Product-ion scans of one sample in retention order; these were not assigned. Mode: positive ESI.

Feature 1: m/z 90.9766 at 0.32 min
   Product m/z     norm. int.
=============================
       79.0180           0.70
       81.0331           1.00
       82.0138           0.16
       84.0113           0.77
       88.0233           0.14
       90.9766           0.93

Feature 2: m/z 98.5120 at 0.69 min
   Product m/z     norm. int.
=============================
       77.9989           0.09
       80.0497           0.04
       81.0337           0.17
       82.0653           0.03
       87.0041           1.00
       90.9477           0.15
       96.0093           0.06

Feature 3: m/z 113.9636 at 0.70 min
   Product m/z     norm. int.
=============================
       82.0653           0.02
       86.0601           1.00
       90.9477           0.67
       91.0573           0.09
       96.0446           0.04
       96.0808           0.03
       97.0287           0.04
      108.9582           0.18
      113.9637           0.24

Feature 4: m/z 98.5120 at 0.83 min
   Product m/z     norm. int.
=============================
       77.9989           0.09
       80.0496           0.03
       81.0337           0.07
       82.0653           0.02
       87.0041           1.00
       90.9477           0.15
       96.0092           0.12

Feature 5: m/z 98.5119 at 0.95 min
   Product m/z     norm. int.
=============================
       77.9990           0.07
       81.0335           0.04
       87.0041           1.00
       90.9477           0.16
       96.0093           0.09

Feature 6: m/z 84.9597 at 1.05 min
   Product m/z     norm. int.
=============================
       84.9598           1.00
       85.0285           0.16
       85.0397           0.22
       85.0474           0.12
       85.0761           0.26
       85.0843           0.05

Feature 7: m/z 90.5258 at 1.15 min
   Product m/z     norm. int.
=============================
       79.0180           1.00
       88.0232           0.37

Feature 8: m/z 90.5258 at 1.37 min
   Product m/z     norm. int.
=============================
       79.0181           1.00
       88.0233           0.37

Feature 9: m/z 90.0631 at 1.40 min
   Product m/z     norm. int.
=============================
       75.0230           0.02
       79.0181           1.00
       87.0040           0.15
       88.0232           0.38
       90.0632           0.20

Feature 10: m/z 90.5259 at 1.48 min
   Product m/z     norm. int.
=============================
       79.0181           1.00
       88.0232           0.29

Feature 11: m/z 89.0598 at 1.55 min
   Product m/z     norm. int.
=============================
       87.0042           1.00
       89.0598           0.63

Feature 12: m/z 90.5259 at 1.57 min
   Product m/z     norm. int.
=============================
       79.0181           1.00
       88.0232           0.46

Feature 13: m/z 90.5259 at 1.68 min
   Product m/z     norm. int.
=============================
       79.0181           1.00
       88.0231           0.32

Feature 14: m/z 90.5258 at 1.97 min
   Product m/z     norm. int.
=============================
       79.0181           1.00
       79.9272           0.03
       88.0233           0.47

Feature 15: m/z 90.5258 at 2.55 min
   Product m/z     norm. int.
=============================
       78.8842           0.06
       79.0180           1.00
       88.0230           0.72

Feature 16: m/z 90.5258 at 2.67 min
   Product m/z     norm. int.
=============================
       79.0180           1.00
       88.0232           0.41

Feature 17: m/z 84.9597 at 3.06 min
   Product m/z     norm. int.
=============================
       84.9598           1.00
       85.0285           0.09
       85.0397           0.28
       85.0477           0.09
       85.0651           0.04
       85.0759           0.20
       85.0843           0.04

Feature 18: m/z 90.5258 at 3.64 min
   Product m/z     norm. int.
=============================
       77.0045           0.09
       79.0181           1.00
       88.0233           0.43

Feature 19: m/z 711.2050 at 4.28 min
   Product m/z     norm. int.
=============================
      107.0491           0.09
      135.0803           0.45
      154.0776           0.11
      191.1064           0.02
      197.9419           0.03
      209.1171           0.06
      214.9449           0.03
      272.9648           0.02
      274.9811           0.09
      353.0291           0.03
      369.0234           1.00
      711.2062           0.46

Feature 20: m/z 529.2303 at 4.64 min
   Product m/z     norm. int.
=============================
      107.0491           0.17
      113.0596           0.08
      114.0630           0.02
      135.0803           1.00
      301.1137           0.04
      302.1213           0.06
      529.2288           0.84

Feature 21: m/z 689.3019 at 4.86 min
   Product m/z     norm. int.
=============================
      113.0596           0.01
      143.0705           0.01
      185.0513           0.02
      199.0670           0.12
      200.0746           0.02
      275.0981           0.27
      294.0805           0.02
      301.1136           0.02
      302.1215           0.01
      303.1292           0.03
      305.1079           0.01
      319.1245           0.04
      531.2081           0.04
      689.3025           1.00

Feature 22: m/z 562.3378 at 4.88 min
   Product m/z     norm. int.
=============================
       89.0598           0.07
      113.0596           1.00
      114.0631           0.20
      133.0858           0.07
      135.0803           0.22
      136.0836           0.04
      143.0703           0.04
      161.0962           0.06
      173.0961           0.04
      223.1328           0.09
      267.1588           0.09
      268.1624           0.08
      335.1861           0.04
      336.1887           0.06

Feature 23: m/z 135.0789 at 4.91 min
   Product m/z     norm. int.
=============================
       95.0491           0.12
      107.0490           0.92
      135.0803           1.00

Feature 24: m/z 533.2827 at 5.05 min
   Product m/z     norm. int.
=============================
      135.0802           0.18
      136.0836           0.14
      143.0702           1.00
      144.0735           0.64
      145.0749           0.39
      146.0777           0.11
      173.0959           0.22
      174.0993           0.23
      175.1022           0.10
      209.1170           0.10
      210.1204           0.12
      211.1228           0.09
      278.1463           0.08
      279.1487           0.08

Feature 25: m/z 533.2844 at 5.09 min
   Product m/z     norm. int.
=============================
      135.0803           0.36
      136.0837           0.19
      143.0702           1.00
      144.0736           0.49
      145.0749           0.19
      145.0858           0.47
      146.0892           0.15
      173.0960           0.46
      174.0993           0.36
      191.1064           0.07
      209.1171           0.33
      210.1205           0.26
      277.1430           0.07
      278.1465           0.12

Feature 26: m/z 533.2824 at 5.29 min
   Product m/z     norm. int.
=============================
      113.0597           1.00
      114.0630           0.27
      135.0440           0.41
      136.0474           0.27
      137.0492           0.12
      143.0703           0.58
      144.0736           0.38
      145.0751           0.24
      173.0961           0.65
      174.0994           0.68
      175.1024           0.28
      176.1050           0.08
      278.1464           0.11
      279.1491           0.12

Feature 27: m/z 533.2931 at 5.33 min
   Product m/z     norm. int.
=============================
      113.0596           0.46
      114.0630           0.12
      131.0702           1.00
      132.0735           0.26
      135.0802           0.03
      173.0959           0.02
      179.1065           0.05
      180.1098           0.03
      265.1431           0.12
      266.1465           0.13
      291.1585           0.04
      292.1619           0.06

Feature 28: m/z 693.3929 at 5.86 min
   Product m/z     norm. int.
=============================
      113.0597           1.00
      114.0631           0.35
      115.0646           0.08
      115.0753           0.26
      116.0787           0.05
      161.0960           0.02
      373.0197           0.03

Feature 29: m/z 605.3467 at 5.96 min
   Product m/z     norm. int.
=============================
      113.0597           1.00
      114.0631           0.30
      115.0753           0.93
      116.0787           0.21
      135.0803           0.05
      161.0962           0.03
      291.1530           0.14
      292.1561           0.14
      293.1673           0.03
      294.1712           0.04
      337.1920           0.03
      338.1958           0.04

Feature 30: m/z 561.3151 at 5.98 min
   Product m/z     norm. int.
=============================
      113.0596           1.00
      114.0630           0.49
      115.0642           0.20
      116.0671           0.04
      291.1585           0.02
      292.1620           0.04
      293.1646           0.04
      294.1673           0.02

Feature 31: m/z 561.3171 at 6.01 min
   Product m/z     norm. int.
=============================
      113.0597           1.00
      114.0630           0.34
      115.0752           0.57
      116.0786           0.14
      247.1328           0.02
      248.1363           0.02
      291.1528           0.04
      292.1559           0.04
      293.1675           0.03
      294.1710           0.03

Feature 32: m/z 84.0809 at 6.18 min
   Product m/z     norm. int.
=============================
       84.0445           1.00
       84.0557           0.21
       84.0809           0.66

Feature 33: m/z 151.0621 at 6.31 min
   Product m/z     norm. int.
=============================
       87.0041           0.03
      106.0653           0.03
      113.9637           0.02
      134.0601           0.31
      151.0629           1.00

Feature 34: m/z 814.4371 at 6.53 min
   Product m/z     norm. int.
=============================
       95.0855           0.10
      113.0597           1.00
      123.0804           0.15
      135.0803           0.02
      151.0754           0.04
      161.0960           0.06
      167.1068           0.07
      184.0732           0.03
      195.1015           0.11
      291.1586           0.10

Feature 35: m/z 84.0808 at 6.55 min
   Product m/z     norm. int.
=============================
       84.0445           0.92
       84.0556           0.44
       84.0638           0.18
       84.0809           1.00

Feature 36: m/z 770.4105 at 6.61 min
   Product m/z     norm. int.
=============================
       95.0855           0.08
      113.0596           1.00
      123.0803           0.15
      161.0961           0.03
      167.1068           0.03
      195.1015           0.10
      247.1327           0.03
      507.2764           0.03

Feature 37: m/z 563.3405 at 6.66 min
   Product m/z     norm. int.
=============================
      113.0597           1.00
      114.0631           0.23
      127.0753           0.09
      128.0788           0.03
      164.0705           0.11
      232.0971           0.04
      233.1000           0.03
      276.1954           0.31
      345.2254           0.04
      432.2018           0.04
      433.2043           0.13
      450.2119           0.34
      451.2155           0.98
      563.3440           0.07

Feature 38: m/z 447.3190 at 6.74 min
   Product m/z     norm. int.
=============================
      113.0596           0.05
      153.0742           0.02
      164.0705           0.18
      165.0742           0.19
      166.0761           0.13
      167.0786           0.04
      276.1955           0.29
      277.1989           0.78
      278.2016           1.00
      279.2043           0.70
      447.3197           0.57

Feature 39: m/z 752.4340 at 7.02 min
   Product m/z     norm. int.
=============================
       81.0698           0.02
       95.0854           0.02
      113.0599           0.02
      211.0930           0.02
      241.1046           0.03
      309.1304           0.81
      323.1449           0.02
      347.2945           0.03
      586.3345           0.17
      752.4332           1.00

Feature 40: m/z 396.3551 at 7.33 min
   Product m/z     norm. int.
=============================
       85.1015           0.06
       95.0856           0.05
      109.1014           0.04
      125.0962           0.03
      154.0778           0.35
      171.1013           0.05
      196.9349           0.05
      214.9452           0.10
      272.9659           0.08
      274.9816           0.23
      350.3507           0.06
      353.0287           0.11
      369.0237           1.00
      378.3453           0.05

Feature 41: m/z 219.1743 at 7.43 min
   Product m/z     norm. int.
=============================
      113.0596           0.92
      203.1436           0.17
      219.1730           1.00

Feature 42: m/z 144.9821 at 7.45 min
   Product m/z     norm. int.
=============================
      100.1120           0.11
      103.9555           0.14
      121.9661           1.00
      144.9821           0.08

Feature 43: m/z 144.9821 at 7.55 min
   Product m/z     norm. int.
=============================
      100.1120           0.11
      103.9556           0.15
      121.9661           1.00
      144.9822           0.07

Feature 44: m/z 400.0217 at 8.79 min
   Product m/z     norm. int.
=============================
      154.0780           0.16
      155.0808           0.26
      198.9347           0.04
      216.9455           0.07
      217.9493           0.05
      274.9659           0.02
      275.9688           0.05
      276.9808           0.12
      277.9850           0.18
      356.0316           0.09
      371.0233           0.05
      372.0272           1.00
      400.0221           0.51

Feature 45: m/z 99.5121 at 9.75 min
   Product m/z     norm. int.
=============================
       78.9992           0.03
       82.0288           0.03
       82.0652           0.03
       83.0857           0.03
       88.0042           1.00
       97.0095           0.53

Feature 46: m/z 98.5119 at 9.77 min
   Product m/z     norm. int.
=============================
       77.9987           0.07
       81.0449           0.09
       81.0700           0.03
       87.0041           1.00
       90.9477           0.29
       96.0090           0.03

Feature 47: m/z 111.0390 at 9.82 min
   Product m/z     norm. int.
=============================
       77.9989           0.04
       78.9988           0.02
       79.0180           0.09
       83.0605           0.02
       87.0041           0.35
       88.0042           1.00
       90.9476           0.03
       94.0287           0.06
       97.0095           0.39
       99.0133           0.05

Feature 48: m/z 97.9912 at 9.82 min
   Product m/z     norm. int.
=============================
       77.9989           0.11
       86.0065           0.03
       87.0041           1.00
       90.9477           0.31
       96.0094           0.09

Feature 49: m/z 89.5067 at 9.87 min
   Product m/z     norm. int.
=============================
       77.9989           0.10
       87.0042           1.00

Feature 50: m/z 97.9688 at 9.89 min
   Product m/z     norm. int.
=============================
       77.9990           0.11
       86.0066           0.11
       87.0042           1.00
       90.9478           0.34
       96.0093           0.07

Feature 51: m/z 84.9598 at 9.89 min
   Product m/z     norm. int.
=============================
       84.9598           1.00
       85.0397           0.12
       85.0761           0.10
       85.0843           0.01

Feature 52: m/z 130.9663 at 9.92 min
   Product m/z     norm. int.
=============================
       77.9989           0.14
       87.0040           1.00
       88.0042           0.09
       90.9476           0.03
       96.0092           0.05
       97.0095           0.03
       99.0136           0.04
      107.9503           0.03
      113.9636           0.79
      114.9661           0.03
      115.9638           0.03
      125.9609           0.04

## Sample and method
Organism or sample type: Homo sapiens
MS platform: Q Exactive
Sample: method: C18 reverse phase, ESI positive, Q Exactive; clinical group: no disease reported; material: tooth powder; extract: methanol-water (1:1)
Title: phase2 1000 teeth
Repository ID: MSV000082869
